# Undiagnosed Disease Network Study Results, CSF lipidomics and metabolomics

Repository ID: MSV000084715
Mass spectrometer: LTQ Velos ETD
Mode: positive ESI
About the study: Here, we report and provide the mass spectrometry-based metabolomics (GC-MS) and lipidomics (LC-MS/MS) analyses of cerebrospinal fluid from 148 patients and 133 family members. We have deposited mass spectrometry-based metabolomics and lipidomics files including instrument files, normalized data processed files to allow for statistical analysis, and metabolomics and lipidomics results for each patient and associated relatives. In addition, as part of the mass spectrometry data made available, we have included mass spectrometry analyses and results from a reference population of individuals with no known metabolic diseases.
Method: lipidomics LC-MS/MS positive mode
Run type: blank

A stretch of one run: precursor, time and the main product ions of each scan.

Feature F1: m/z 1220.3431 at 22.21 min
> 267.046 46
> 281.108 230
> 299.074 46
> 325.049 77
> 341.037 168
> 355.066 551
> 371.257 132
> 428.217 46
> 429.088 708
> 445.173 135
> 503.068 469
> 519.206 53
> 577.117 76
> 667.237 42
> 1169.293 119
> 1182.888 75
> 1183.848 181
> 1184.686 444
> 1185.352 999

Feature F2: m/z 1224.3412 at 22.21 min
> 282.008 62
> 283.042 56
> 341.108 110
> 343.057 58
> 355.094 176
> 356.091 90
> 357.086 122
> 358.003 79
> 429.039 170
> 430.062 149
> 431.180 149
> 432.042 76
> 445.110 60
> 503.065 85
> 504.059 98
> 505.127 48
> 506.280 50
> 653.162 68
> 1173.077 56
> 1187.503 111
> 1188.578 399
> 1189.234 999

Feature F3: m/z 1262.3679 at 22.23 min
> 375.149 126
> 449.488 289
> 533.329 188
> 671.067 87
> 698.961 260
> 804.333 60
> 950.588 50
> 1001.291 44
> 1026.728 257
> 1087.026 130
> 1173.203 145
> 1175.278 999

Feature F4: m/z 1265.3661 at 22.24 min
> 375.112 90
> 375.940 100
> 376.900 104
> 433.875 114
> 595.073 133
> 803.974 152
> 833.311 214
> 912.380 225
> 1014.757 44
> 1027.141 115
> 1088.981 64
> 1102.232 227
> 1103.231 176
> 1160.204 115
> 1176.040 347
> 1177.078 999
> 1249.255 415
> 1250.422 287

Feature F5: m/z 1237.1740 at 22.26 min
> 1026.940 88
> 1100.118 68
> 1101.002 312
> 1114.406 66
> 1115.093 301
> 1130.274 147
> 1131.063 512
> 1188.982 999
> 1203.004 461
> 1204.977 193
> 1220.449 148
> 1221.157 306

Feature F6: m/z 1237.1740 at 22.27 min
> 1011.900 54
> 1025.922 69
> 1099.103 67
> 1100.030 368
> 1112.888 45
> 1114.000 384
> 1129.414 226
> 1130.039 506
> 1187.196 114
> 1187.994 999
> 1201.901 480
> 1202.716 43
> 1203.992 247
> 1219.158 74
> 1220.002 398

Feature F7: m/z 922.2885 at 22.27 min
> 147.066 47
> 149.045 117
> 207.032 53
> 223.064 109
> 225.043 79
> 266.999 236
> 281.051 340
> 285.010 271
> 299.062 173
> 341.018 471
> 355.070 999
> 359.028 238
> 371.101 49
> 415.038 41
> 429.089 115

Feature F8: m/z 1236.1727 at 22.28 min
> 1024.927 74
> 1098.922 340
> 1112.953 374
> 1128.963 687
> 1186.952 999
> 1200.924 413
> 1203.024 171
> 1218.873 446

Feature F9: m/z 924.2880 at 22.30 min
> 147.064 102
> 149.045 123
> 223.064 147
> 225.042 156
> 266.998 310
> 268.997 69
> 281.052 396
> 282.052 93
> 283.049 121
> 285.009 349
> 286.011 99
> 287.007 77
> 299.062 209
> 341.017 467
> 342.017 180
> 343.016 264
> 355.070 999
> 356.069 368
> 357.067 485
> 359.029 205
> 361.024 108
> 371.100 71

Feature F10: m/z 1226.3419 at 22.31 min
> 1191.291 999

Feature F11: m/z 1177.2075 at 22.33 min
> 879.035 42
> 953.136 49
> 1039.831 64
> 1040.980 272
> 1055.125 204
> 1071.043 100
> 1129.021 999
> 1142.543 44
> 1143.241 62
> 1144.429 51
> 1145.093 242
> 1160.497 166
> 1161.177 443

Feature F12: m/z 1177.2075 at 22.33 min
> 905.943 45
> 951.876 63
> 966.036 95
> 1039.902 398
> 1053.926 344
> 1070.029 97
> 1127.958 999
> 1141.979 78
> 1143.949 260
> 1158.732 45
> 1159.939 469

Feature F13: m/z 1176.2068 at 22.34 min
> 951.114 77
> 965.201 139
> 1039.076 441
> 1053.118 286
> 1069.105 124
> 1125.832 42
> 1127.098 999
> 1141.071 89
> 1143.106 373
> 1159.024 470

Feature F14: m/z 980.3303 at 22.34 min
> 147.066 77
> 149.045 177
> 207.032 72
> 221.084 115
> 223.064 157
> 225.043 131
> 266.999 234
> 281.051 381
> 285.009 336
> 299.062 187
> 341.017 568
> 355.070 999
> 359.028 248
> 415.036 85
> 429.087 115

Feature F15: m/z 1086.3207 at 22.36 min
> 251.205 66
> 267.065 62
> 281.028 100
> 341.098 90
> 355.060 384
> 371.015 88
> 427.985 45
> 429.026 454
> 445.307 199
> 503.052 560
> 576.985 69
> 798.803 67
> 1019.359 52
> 1035.022 41
> 1036.671 457
> 1037.354 999
> 1051.157 434
> 1070.357 144

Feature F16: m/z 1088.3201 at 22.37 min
> 223.092 51
> 266.982 136
> 280.960 131
> 282.061 65
> 299.135 55
> 355.042 206
> 356.144 229
> 357.095 93
> 429.010 160
> 430.143 101
> 431.121 199
> 503.496 273
> 505.243 151
> 520.080 48
> 521.031 103
> 577.992 71
> 801.099 129
> 1023.035 117
> 1034.870 79
> 1039.013 999
> 1053.291 329
> 1072.013 50

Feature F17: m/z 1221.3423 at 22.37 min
> 281.088 189
> 327.190 74
> 341.063 95
> 355.053 129
> 356.060 142
> 357.081 69
> 359.101 54
> 370.068 70
> 429.079 312
> 430.049 341
> 431.163 92
> 503.183 268
> 504.503 118
> 505.113 139
> 1125.605 56
> 1169.101 92
> 1170.862 92
> 1185.671 140
> 1187.053 999

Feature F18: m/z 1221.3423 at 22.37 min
> 281.059 167
> 341.143 96
> 341.967 46
> 355.079 257
> 356.167 281
> 369.213 71
> 429.095 242
> 430.056 142
> 445.137 41
> 503.088 107
> 504.204 157
> 651.508 97
> 668.104 68
> 1101.152 82
> 1133.908 49
> 1169.708 56
> 1184.228 90
> 1186.006 999
> 1186.675 88

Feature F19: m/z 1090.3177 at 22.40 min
> 267.040 126
> 281.239 72
> 342.959 85
> 344.074 81
> 355.136 860
> 357.033 124
> 358.055 101
> 359.142 99
> 373.109 129
> 375.176 196
> 431.052 140
> 446.165 71
> 503.182 145
> 504.093 111
> 505.136 221
> 507.181 143
> 577.333 108
> 800.857 120
> 1008.742 201
> 1040.065 369
> 1041.342 999
> 1055.425 237

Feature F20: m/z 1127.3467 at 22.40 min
> 668.865 48
> 951.006 224
> 965.264 232
> 1038.216 54
> 1039.000 999
> 1076.895 46
> 1109.305 83
> 1110.223 111
> 1120.216 63

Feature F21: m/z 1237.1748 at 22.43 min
> 1012.894 49
> 1027.034 67
> 1101.045 548
> 1114.624 104
> 1115.251 283
> 1131.174 196
> 1189.025 999
> 1203.189 454
> 1204.341 70
> 1205.182 252
> 1221.081 638

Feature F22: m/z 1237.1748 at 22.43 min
> 1012.043 48
> 1026.116 86
> 1099.163 83
> 1100.086 425
> 1113.246 56
> 1114.128 319
> 1130.130 256
> 1188.104 999
> 1201.102 50
> 1202.152 394
> 1203.182 54
> 1204.100 235
> 1219.675 284
> 1220.285 481

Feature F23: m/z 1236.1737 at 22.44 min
> 1010.899 64
> 1024.972 105
> 1098.951 494
> 1112.963 397
> 1128.940 176
> 1186.955 999
> 1200.937 518
> 1202.924 250
> 1218.331 108
> 1219.038 619

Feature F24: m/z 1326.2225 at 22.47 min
> 1085.950 78
> 1100.095 238
> 1112.798 87
> 1114.095 279
> 1130.060 120
> 1174.079 56
> 1187.288 194
> 1188.118 766
> 1202.116 379
> 1203.051 100
> 1204.157 188
> 1205.160 48
> 1219.148 141
> 1220.179 346
> 1242.189 67
> 1261.582 73
> 1266.987 42
> 1276.068 999
> 1291.589 206
> 1292.231 542
> 1294.049 100
> 1310.052 50

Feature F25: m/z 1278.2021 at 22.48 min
> 282.924 116
> 529.020 143
> 679.617 135
> 802.959 90
> 804.951 97
> 1029.076 210
> 1057.994 78
> 1103.132 137
> 1116.086 88
> 1117.079 155
> 1167.301 157
> 1191.072 999
> 1194.050 60
> 1198.885 222
> 1225.150 117
> 1261.506 69
> 1262.290 62

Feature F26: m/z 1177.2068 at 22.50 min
> 953.010 73
> 967.055 135
> 1040.108 56
> 1041.087 425
> 1054.141 70
> 1055.094 225
> 1128.417 138
> 1129.111 518
> 1142.605 238
> 1143.241 999
> 1144.524 111
> 1145.161 211
> 1159.765 48
> 1161.036 530

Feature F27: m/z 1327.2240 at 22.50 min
> 1027.185 53
> 1087.994 71
> 1101.067 126
> 1102.055 216
> 1115.092 57
> 1116.086 275
> 1175.041 48
> 1176.014 153
> 1189.157 169
> 1190.094 513
> 1202.996 84
> 1204.064 332
> 1206.036 227
> 1221.125 138
> 1222.037 339
> 1223.729 47
> 1264.042 103
> 1277.919 999
> 1278.525 54
> 1293.009 50
> 1294.042 495
> 1296.373 67

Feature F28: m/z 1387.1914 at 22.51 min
> 1159.770 60
> 1161.000 133
> 1174.997 123
> 1191.027 170
> 1248.007 131
> 1249.032 999
> 1262.919 223
> 1264.180 43
> 1264.990 277
> 1279.936 56
> 1280.947 256
> 1322.808 53
> 1336.271 233
> 1337.019 979
> 1337.637 66
> 1352.161 70
> 1353.057 417

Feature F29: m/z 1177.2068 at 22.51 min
> 952.155 68
> 965.012 57
> 966.047 102
> 1040.095 316
> 1053.504 69
> 1054.243 213
> 1128.002 577
> 1142.046 999
> 1142.811 55
> 1144.131 196
> 1160.078 404

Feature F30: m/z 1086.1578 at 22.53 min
> 966.211 148
> 1052.404 40
> 1053.238 69
> 1054.105 999
> 1069.289 130
> 1070.188 947

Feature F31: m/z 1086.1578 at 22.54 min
> 964.963 108
> 1052.541 181
> 1053.171 999
> 1069.089 946

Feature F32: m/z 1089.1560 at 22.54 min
> 1053.836 60
> 1055.534 303
> 1056.254 898
> 1071.296 152
> 1072.115 999
> 1072.737 58
> 1077.393 44

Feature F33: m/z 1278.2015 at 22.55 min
> 357.033 406
> 431.152 392
> 596.041 269
> 803.114 200
> 905.144 242
> 967.282 345
> 1014.256 245
> 1076.507 79
> 1085.973 93
> 1115.328 457
> 1116.262 162
> 1124.391 114
> 1186.043 223
> 1189.057 487
> 1189.905 999
> 1190.549 94
> 1200.026 93
> 1223.359 137
> 1230.802 148
> 1233.183 98
> 1242.142 233
> 1260.819 462

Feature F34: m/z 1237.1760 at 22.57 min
> 595.999 45
> 982.867 41
> 1012.923 59
> 1027.001 67
> 1099.388 72
> 1100.111 198
> 1101.106 428
> 1115.047 157
> 1117.126 40
> 1130.240 53
> 1131.208 99
> 1188.406 222
> 1189.233 509
> 1203.337 202
> 1204.237 132
> 1205.166 999
> 1221.143 754

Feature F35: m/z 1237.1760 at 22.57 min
> 1012.204 53
> 1026.296 60
> 1099.424 164
> 1100.194 681
> 1113.381 64
> 1114.243 539
> 1186.737 48
> 1187.679 391
> 1188.292 795
> 1202.209 460
> 1204.068 999
> 1219.616 100
> 1220.233 698
> 1220.893 88

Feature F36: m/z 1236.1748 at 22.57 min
> 1024.970 110
> 1098.892 482
> 1112.974 457
> 1129.151 69
> 1187.013 999
> 1200.956 232
> 1202.905 841
> 1218.386 190
> 1219.087 584

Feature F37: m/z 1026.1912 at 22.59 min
> 147.065 333
> 149.045 615
> 207.032 72
> 221.084 539
> 225.043 159
> 239.094 96
> 281.051 238
> 299.062 103
> 326.966 85
> 341.017 132
> 344.976 65
> 359.029 71
> 400.984 264
> 460.951 311
> 475.003 105
> 534.970 350
> 594.936 491
> 608.988 154
> 654.904 280
> 668.955 181
> 728.922 999
> 742.974 256

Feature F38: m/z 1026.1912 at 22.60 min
> 905.062 217
> 993.055 999
> 1008.570 50
> 1009.210 133

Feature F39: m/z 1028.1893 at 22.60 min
> 147.065 370
> 149.045 735
> 221.084 579
> 222.085 149
> 281.051 240
> 341.017 163
> 400.985 197
> 460.951 236
> 462.949 177
> 534.971 159
> 535.972 140
> 536.969 221
> 594.937 228
> 595.937 217
> 596.934 353
> 655.902 131
> 656.902 265
> 670.954 133
> 728.922 251
> 729.921 368
> 730.921 999
> 744.969 240

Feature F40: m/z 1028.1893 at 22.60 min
> 906.178 46
> 907.073 207
> 994.227 170
> 995.127 999
> 1010.517 72
> 1011.204 153

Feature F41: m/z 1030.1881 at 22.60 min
> 147.066 471
> 149.045 939
> 150.044 180
> 151.042 205
> 221.084 618
> 222.084 216
> 223.081 250
> 225.043 167
> 281.050 194
> 402.983 185
> 462.950 258
> 536.967 311
> 596.935 434
> 597.935 331
> 598.931 263
> 656.902 224
> 657.899 233
> 658.904 206
> 730.922 480
> 731.919 684
> 732.919 999
> 746.968 274

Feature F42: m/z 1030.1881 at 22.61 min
> 908.025 57
> 909.010 178
> 995.441 44
> 996.175 243
> 997.031 999
> 1012.241 77
> 1013.078 176

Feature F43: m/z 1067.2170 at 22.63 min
> 671.651 86
> 803.104 106
> 885.654 260
> 891.271 250
> 905.108 596
> 978.099 379
> 979.019 999
> 982.512 295
> 1004.711 454
> 1007.262 526
> 1009.718 131
> 1029.131 58
> 1049.630 382

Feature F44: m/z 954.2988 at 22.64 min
> 163.061 44
> 223.063 41
> 237.079 999
> 238.080 237
> 239.076 195
> 311.098 43

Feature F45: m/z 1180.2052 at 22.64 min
> 955.042 96
> 969.040 63
> 1041.102 50
> 1042.249 115
> 1043.047 295
> 1056.171 82
> 1057.200 150
> 1131.016 673
> 1145.029 999
> 1146.098 72
> 1147.127 177
> 1162.429 129
> 1163.113 452

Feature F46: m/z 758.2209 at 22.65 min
> 147.066 235
> 149.045 481
> 207.033 131
> 221.085 481
> 225.043 205
> 239.095 95
> 266.999 75
> 281.051 999
> 282.052 154
> 285.010 82
> 299.062 467
> 300.062 73
> 326.966 122
> 341.018 694
> 342.018 138
> 344.977 100
> 355.070 375
> 356.071 83
> 359.029 331
> 415.037 462
> 416.038 126
> 429.089 139

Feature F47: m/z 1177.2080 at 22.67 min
> 952.981 155
> 966.013 41
> 967.028 229
> 1040.232 133
> 1040.951 661
> 1054.863 281
> 1070.884 132
> 1128.927 999
> 1142.188 180
> 1143.104 978
> 1144.889 352
> 1159.877 71
> 1161.054 731

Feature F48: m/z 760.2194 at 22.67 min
> 147.066 354
> 149.045 742
> 221.084 562
> 225.043 269
> 281.051 999
> 282.052 421
> 283.048 477
> 299.062 480
> 300.062 192
> 301.059 223
> 341.018 610
> 342.018 321
> 343.016 468
> 355.070 293
> 356.071 150
> 357.068 232
> 359.029 289
> 360.029 157
> 361.026 232
> 415.037 298
> 416.038 196
> 417.035 377

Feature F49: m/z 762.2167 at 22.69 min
> 147.066 458
> 149.045 919
> 221.084 580
> 222.085 290
> 223.080 352
> 225.043 315
> 281.051 999
> 282.051 738
> 283.048 965
> 284.048 320
> 299.062 447
> 300.062 340
> 301.059 422
> 341.018 484
> 342.018 504
> 343.015 822
> 344.016 384
> 357.068 442
> 361.026 396
> 416.037 287
> 417.035 553
> 418.035 337

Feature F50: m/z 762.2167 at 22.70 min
> 281.036 727
> 282.037 583
> 282.998 888
> 283.989 315
> 285.018 146
> 298.962 132
> 301.018 127
> 342.997 164
> 356.057 87
> 357.025 170
> 416.993 88
> 429.039 177
> 430.046 264
> 431.055 637
> 432.039 403
> 433.041 266
> 503.051 175
> 504.093 418
> 505.050 999
> 506.054 875
> 507.046 751
> 744.029 86

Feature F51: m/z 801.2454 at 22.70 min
> 464.372 236
> 549.260 813
> 667.447 110
> 733.252 217
> 740.481 527
> 743.364 110
> 772.875 999
> 773.964 115
> 782.561 368
> 786.620 111

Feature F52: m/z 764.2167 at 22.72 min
> 147.066 304
> 149.045 724
> 151.042 479
> 221.085 315
> 223.081 516
> 281.051 539
> 282.052 460
> 283.048 999
> 284.049 563
> 285.045 474
> 301.059 555
> 343.016 615
> 344.016 415
> 345.013 614
> 357.067 436
> 358.070 294
> 359.065 288
> 361.027 300
> 363.023 315
> 417.036 287
> 418.035 271
> 419.033 531

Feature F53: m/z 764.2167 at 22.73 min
> 281.026 395
> 282.107 349
> 283.028 830
> 284.043 497
> 284.998 554
> 301.055 117
> 343.109 130
> 345.046 127
> 357.113 106
> 359.145 110
> 431.054 332
> 432.057 260
> 433.041 543
> 434.117 185
> 435.172 162
> 505.112 316
> 506.069 635
> 507.135 999
> 508.130 515
> 509.193 587
> 747.278 107
> 764.218 972

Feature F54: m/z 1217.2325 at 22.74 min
> 299.078 118
> 779.388 63
> 819.002 124
> 827.279 79
> 966.915 66
> 981.157 189
> 991.873 76
> 1040.086 90
> 1041.159 81
> 1054.985 71
> 1083.518 104
> 1098.729 44
> 1101.379 226
> 1129.080 999
> 1132.600 70
> 1164.960 174
> 1178.943 79
> 1180.502 267
> 1198.903 40
> 1199.811 240
> 1201.034 40

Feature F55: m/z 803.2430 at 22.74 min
> 285.086 136
> 400.965 429
> 461.091 857
> 461.856 278
> 469.456 43
> 479.180 92
> 541.110 111
> 549.336 93
> 631.436 119
> 687.806 124
> 714.975 999
> 715.725 518
> 742.277 307
> 750.597 63
> 767.609 201
> 768.587 71
> 778.547 102
> 786.743 223
> 793.637 53

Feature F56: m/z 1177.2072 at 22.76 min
> 952.018 95
> 965.185 41
> 1039.130 69
> 1040.032 333
> 1054.178 167
> 1070.194 148
> 1128.056 382
> 1141.990 999
> 1144.112 90
> 1160.234 151

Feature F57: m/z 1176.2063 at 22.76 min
> 951.022 94
> 965.038 143
> 1039.052 423
> 1053.097 119
> 1069.141 113
> 1126.072 44
> 1127.102 460
> 1141.113 999
> 1143.056 115
> 1159.269 144

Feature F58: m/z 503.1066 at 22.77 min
> 147.066 446
> 149.045 878
> 167.056 51
> 221.084 282
> 239.095 61
> 281.051 999
> 299.062 464
> 326.966 348
> 341.018 227
> 344.977 285
> 359.029 117
> 415.037 483

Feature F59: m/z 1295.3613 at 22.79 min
> 281.042 56
> 341.165 78
> 355.160 277
> 356.085 99
> 357.119 84
> 371.103 64
> 429.173 315
> 430.169 135
> 431.099 122
> 503.153 135
> 504.222 98
> 505.138 108
> 577.289 56
> 1245.461 69
> 1259.565 95
> 1260.479 267
> 1261.245 999

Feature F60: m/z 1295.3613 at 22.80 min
> 281.046 266
> 282.182 59
> 325.005 56
> 341.028 189
> 341.898 86
> 354.993 549
> 356.020 364
> 371.143 102
> 372.148 106
> 429.056 670
> 430.115 364
> 445.153 127
> 446.065 78
> 503.061 486
> 504.163 305
> 577.100 102
> 578.144 108
> 1243.354 66
> 1244.187 110
> 1257.971 186
> 1259.647 939
> 1260.347 999

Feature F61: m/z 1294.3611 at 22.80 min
> 266.946 40
> 281.019 141
> 325.039 49
> 341.089 131
> 355.011 405
> 371.029 98
> 429.011 515
> 445.151 121
> 503.018 382
> 519.112 50
> 577.104 93
> 651.063 44
> 1242.439 56
> 1256.482 48
> 1257.664 177
> 1258.559 289
> 1259.231 999

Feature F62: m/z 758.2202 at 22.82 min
> 147.066 230
> 149.045 487
> 207.032 129
> 221.084 485
> 225.043 190
> 239.095 93
> 266.999 79
> 281.051 999
> 285.009 75
> 299.062 464
> 326.965 111
> 341.018 707
> 344.976 93
> 355.070 413
> 359.028 314
> 400.985 52
> 415.036 470
> 429.088 154
> 475.002 56

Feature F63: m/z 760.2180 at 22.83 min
> 147.065 315
> 149.045 707
> 221.084 507
> 225.043 253
> 281.051 999
> 282.051 378
> 283.048 512
> 299.062 519
> 300.062 194
> 301.059 180
> 341.017 531
> 342.018 288
> 343.014 456
> 355.069 355
> 356.070 198
> 357.068 206
> 359.028 276
> 360.028 163
> 361.025 230
> 415.036 319
> 416.036 220
> 417.035 408
